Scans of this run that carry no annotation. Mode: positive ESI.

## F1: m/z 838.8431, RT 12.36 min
strong (>30%): 227.0610
medium (5-30%): 363.1007 382.4035 431.1225 432.1298 499.1383 567.1627 635.1721 703.2083
weak (<5%): 231.0421 267.2820 277.0888 295.3138 417.4254 421.0246 448.0962 637.1902 641.4800 641.6464 657.8338 659.6528 673.9490 703.2756 704.1803 771.2122 798.1887 835.1144 836.0179

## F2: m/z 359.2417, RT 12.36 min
strong (>30%): 159.0394 189.1684 227.0622 341.3636
medium (5-30%): 131.0750 145.0831 173.0859 217.1803 229.1848 357.3177 357.4037

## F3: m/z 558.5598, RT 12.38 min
strong (>30%): 217.0295 219.0236 227.0605 242.8493 295.0720 300.3343 331.0022 337.2279 351.2115 353.0625 363.0963 443.1006 446.3548 449.5022 474.7498 481.7461 491.1114 500.8698 501.5918 510.8142 513.6167 533.6097 543.6867 555.6161 555.8101 556.7111 556.7901 556.8426

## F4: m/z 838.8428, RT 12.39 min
strong (>30%): 227.0611 363.1023 431.1227 567.1643 703.2048
medium (5-30%): 115.1508 159.0406 227.1708 228.0676 231.0913 294.8600 305.3264 421.0833 432.1359 433.2043 499.1408 565.7181 566.7650 567.0494 568.1629 571.2241 589.6025 635.1875 636.1925 771.2173 781.9473 790.4655 829.2252

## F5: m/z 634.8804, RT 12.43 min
strong (>30%): 159.0402 227.0601 363.1022 431.1172
medium (5-30%): 67.0162 91.0230 123.1481 223.1547 228.0653 243.0528 253.9641 262.2959 276.3300 281.7405 295.0797 410.3895 432.1237 432.6510 493.5515 499.1436 506.6759 508.5597 566.5819 567.1612 593.5457 606.6887 632.8606 632.9758

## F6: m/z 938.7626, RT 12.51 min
strong (>30%): 226.9512 362.9290
medium (5-30%): 158.9591 228.9604 277.1679 317.1823 320.9294 394.9511 420.8920 431.9228 444.3499 494.5691 498.9027 521.2632 542.2599 559.2286 566.8890 568.9095 587.2369 588.2791 598.8402 634.8726 635.9055 702.8657 736.8784 770.8539 935.7164 935.8851

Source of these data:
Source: Cyanobacteria
Instrument: maXis
Study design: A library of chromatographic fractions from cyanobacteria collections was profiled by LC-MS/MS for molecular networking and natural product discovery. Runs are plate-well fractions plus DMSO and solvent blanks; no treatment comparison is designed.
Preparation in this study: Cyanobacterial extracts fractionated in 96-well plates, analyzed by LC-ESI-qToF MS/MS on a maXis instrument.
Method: LC-ESI-qToF MS/MS, maXis
Project: Cyanobacteria
